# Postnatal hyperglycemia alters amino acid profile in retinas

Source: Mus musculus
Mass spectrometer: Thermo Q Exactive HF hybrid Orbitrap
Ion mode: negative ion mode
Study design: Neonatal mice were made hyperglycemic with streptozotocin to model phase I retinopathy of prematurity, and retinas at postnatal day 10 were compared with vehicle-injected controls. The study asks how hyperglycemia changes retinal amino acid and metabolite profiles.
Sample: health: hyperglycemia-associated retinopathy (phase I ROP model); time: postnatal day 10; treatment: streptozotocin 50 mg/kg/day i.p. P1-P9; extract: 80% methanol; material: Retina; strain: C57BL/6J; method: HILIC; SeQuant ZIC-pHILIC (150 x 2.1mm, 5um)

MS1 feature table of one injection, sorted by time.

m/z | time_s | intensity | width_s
523.2705 | 657 | 1.5e5 | 10
241.0113 | 657 | 1.4e5 | 16
662.1025 | 657 | 1.3e5 | 18
83.0239 | 657 | 1.3e5 | 8
109.0395 | 657 | 8.7e4 | 13
92.0242 | 657 | 8.1e4 | 10
136.0503 | 657 | 7.8e4 | 6
362.0773 | 657 | 7.4e4 | 10
262.1286 | 657 | 6.9e4 | 10
165.0559 | 657 | 5.8e4 | 15
122.0347 | 657 | 5.2e4 | 9
81.0446 | 657 | 4.7e4 | 15
649.3040 | 657 | 4.3e4 | 12
87.9940 | 657 | 3.9e4 | 15
131.0673 | 657 | 3.8e4 | 9
154.0951 | 657 | 3.7e4 | 17
88.0692 | 657 | 3.6e4 | 13
186.0774 | 657 | 3.5e4 | 9
121.0507 | 657 | 3.2e4 | 19
110.0347 | 657 | 3.0e4 | 18
120.0554 | 657 | 2.6e4 | 10
162.0673 | 657 | 2.4e4 | 11
159.0663 | 657 | 2.3e4 | 13
393.1977 | 657 | 2.1e4 | 8
94.0287 | 657 | 1.9e4 | 58
112.0392 | 657 | 1.9e4 | 21
654.3407 | 659 | 1.0e5 | 10
116.9333 | 659 | 1.0e5 | 33
214.0438 | 659 | 1.0e5 | 16
218.0663 | 659 | 7.8e4 | 13
145.0508 | 659 | 7.2e4 | 16
285.1313 | 659 | 5.5e4 | 9
91.0289 | 659 | 5.4e4 | 16
416.2012 | 659 | 4.4e4 | 9
785.4101 | 659 | 4.2e4 | 9
110.0711 | 659 | 4.0e4 | 16
121.0395 | 659 | 3.9e4 | 26
82.0398 | 659 | 3.2e4 | 12
793.1721 | 659 | 3.0e4 | 10
146.0237 | 659 | 3.0e4 | 6
572.2644 | 659 | 2.1e4 | 12
88.2673 | 659 | 1.9e4 | 13
97.0269 | 660 | 1.4e5 | 13
322.0888 | 660 | 9.4e4 | 21
321.1048 | 660 | 8.3e4 | 10
300.1195 | 660 | 4.3e4 | 19
540.0536 | 660 | 4.3e4 | 15
194.8676 | 660 | 3.9e4 | 21
186.9977 | 660 | 2.6e4 | 10
270.0651 | 662 | 1.3e5 | 25
568.2335 | 662 | 1.2e5 | 9
349.0409 | 662 | 9.2e4 | 10
432.1275 | 662 | 8.8e4 | 7
437.1635 | 662 | 7.8e4 | 10
165.0573 | 662 | 5.4e4 | 16
222.8648 | 662 | 4.7e4 | 15
95.9748 | 662 | 4.0e4 | 12
162.0689 | 662 | 3.6e4 | 10
154.0963 | 662 | 3.4e4 | 16
86.0236 | 662 | 2.7e4 | 15
306.0939 | 662 | 2.4e4 | 7
330.0940 | 662 | 2.4e4 | 9
366.0674 | 662 | 2.1e4 | 9
368.0549 | 663 | 8.0e4 | 16
94.9961 | 663 | 2.9e4 | 19
100.5640 | 663 | 2.5e4 | 14
386.1461 | 664 | 8.4e4 | 9
132.0555 | 664 | 6.5e4 | 19
92.0463 | 666 | 1.2e5 | 15
175.1080 | 666 | 8.6e4 | 7
176.0699 | 666 | 8.0e4 | 16
143.0702 | 666 | 5.1e4 | 35
613.1962 | 666 | 3.6e4 | 6
175.0598 | 666 | 3.0e4 | 36
133.8866 | 666 | 2.7e4 | 15
157.0131 | 666 | 2.1e4 | 12
102.0184 | 667 | 1.2e5 | 19
174.9399 | 667 | 1.1e5 | 16
351.1745 | 667 | 9.6e4 | 10
215.1142 | 667 | 9.2e4 | 15
373.0386 | 667 | 8.3e4 | 7
350.9370 | 667 | 7.9e4 | 13
255.0764 | 667 | 7.9e4 | 10
175.1908 | 667 | 6.1e4 | 12
228.0806 | 667 | 5.9e4 | 12
511.1607 | 667 | 5.6e4 | 6
905.0565 | 667 | 4.5e4 | 24
279.3438 | 667 | 4.1e4 | 48
107.0432 | 667 | 4.0e4 | 19
277.0584 | 667 | 3.7e4 | 12
148.0505 | 667 | 3.3e4 | 19
174.9943 | 667 | 3.2e4 | 12
72.9919 | 667 | 2.5e4 | 19
350.0489 | 669 | 1.8e5 | 9
197.0059 | 669 | 1.7e5 | 10
371.0829 | 669 | 1.7e5 | 20
322.0208 | 669 | 1.5e5 | 9
201.0203 | 669 | 9.8e4 | 20
253.0016 | 669 | 7.9e4 | 27
556.1233 | 669 | 5.3e4 | 6
174.3894 | 669 | 4.8e4 | 9
175.6614 | 669 | 4.6e4 | 9
127.0025 | 669 | 3.6e4 | 16
171.1384 | 669 | 3.2e4 | 7
174.3848 | 669 | 2.9e4 | 9
115.4436 | 669 | 2.4e4 | 13
125.0166 | 670 | 6.3e4 | 12
249.0545 | 670 | 5.4e4 | 15
200.0238 | 670 | 3.3e4 | 22
134.0460 | 670 | 2.5e4 | 15
101.0596 | 672 | 4.7e4 | 10
425.0538 | 673 | 1.9e5 | 11
299.0313 | 673 | 8.5e4 | 14
505.1064 | 673 | 8.4e4 | 13
238.0198 | 673 | 6.7e4 | 20
99.0440 | 673 | 5.4e4 | 16
301.0384 | 673 | 3.3e4 | 13
630.1209 | 673 | 3.1e4 | 11
145.0495 | 675 | 8.8e4 | 13
207.9889 | 675 | 6.0e4 | 30
628.5212 | 675 | 4.8e4 | 56
227.1029 | 675 | 3.3e4 | 22
364.0883 | 677 | 1.6e5 | 13
550.0690 | 677 | 1.6e5 | 10
123.9558 | 677 | 1.5e5 | 19
249.0946 | 677 | 1.5e5 | 13
231.0616 | 677 | 1.2e5 | 16
675.0837 | 677 | 8.1e4 | 8
288.0755 | 677 | 7.9e4 | 12
501.0566 | 677 | 5.0e4 | 16
157.1310 | 677 | 4.5e4 | 38
379.0685 | 678 | 1.3e5 | 17
222.8701 | 678 | 1.2e5 | 13
278.9980 | 678 | 9.5e4 | 25
124.3862 | 678 | 7.5e4 | 17
482.1085 | 678 | 6.2e4 | 17
186.9987 | 678 | 4.4e4 | 40
88.3860 | 678 | 4.4e4 | 35
103.0137 | 678 | 2.2e4 | 40
316.0339 | 680 | 1.8e5 | 19
483.0564 | 680 | 1.4e5 | 11
793.0713 | 680 | 1.3e5 | 11
123.9061 | 680 | 1.2e5 | 17
124.0223 | 680 | 1.1e5 | 23
123.9893 | 680 | 8.3e4 | 19
362.0772 | 680 | 7.9e4 | 7
144.0766 | 680 | 7.4e4 | 19
253.0131 | 680 | 7.0e4 | 17
806.1362 | 680 | 6.3e4 | 14
133.8869 | 680 | 6.1e4 | 20
124.1022 | 680 | 6.0e4 | 14
396.0184 | 680 | 5.9e4 | 17
226.2688 | 680 | 5.6e4 | 31
124.1307 | 680 | 5.1e4 | 19
503.0428 | 680 | 4.7e4 | 14
78.2939 | 680 | 4.0e4 | 22
69.8361 | 680 | 3.8e4 | 24
100.5645 | 680 | 3.8e4 | 15
81.9519 | 682 | 1.8e5 | 14
668.0566 | 682 | 1.8e5 | 14
106.9796 | 682 | 1.6e5 | 17
261.0723 | 682 | 1.2e5 | 16
204.0505 | 682 | 1.1e5 | 17
272.0885 | 682 | 1.0e5 | 19
80.9640 | 682 | 9.6e4 | 38
520.1058 | 682 | 9.6e4 | 14
365.1350 | 682 | 8.4e4 | 22
128.0062 | 682 | 8.2e4 | 17
733.0860 | 682 | 7.1e4 | 9
123.6274 | 682 | 6.9e4 | 12
905.0682 | 682 | 6.3e4 | 23
122.9983 | 682 | 4.9e4 | 11
252.0164 | 682 | 4.3e4 | 11
95.9676 | 682 | 4.1e4 | 14
279.3411 | 682 | 3.8e4 | 15
320.0655 | 682 | 3.5e4 | 19
88.3865 | 682 | 3.3e4 | 41
124.1060 | 684 | 1.3e5 | 19
681.1214 | 684 | 1.0e5 | 12
628.5148 | 684 | 6.9e4 | 30
461.7684 | 684 | 6.7e4 | 17
305.9792 | 684 | 4.6e4 | 15
196.0535 | 684 | 4.1e4 | 20
107.9909 | 684 | 4.0e4 | 14
226.2660 | 684 | 4.0e4 | 13
79.9432 | 684 | 4.0e4 | 11
115.4432 | 684 | 3.5e4 | 38
204.9707 | 684 | 3.2e4 | 10
314.0661 | 686 | 1.8e5 | 15
110.0071 | 686 | 1.7e5 | 19
124.1052 | 686 | 1.2e5 | 17
217.0822 | 686 | 9.9e4 | 14
124.0237 | 686 | 7.8e4 | 13
298.0234 | 686 | 7.1e4 | 16
124.1731 | 686 | 6.2e4 | 19
433.0950 | 686 | 5.6e4 | 9
353.5417 | 686 | 5.5e4 | 33
291.1309 | 686 | 4.3e4 | 11
145.1561 | 686 | 4.2e4 | 10
100.5637 | 686 | 4.1e4 | 22
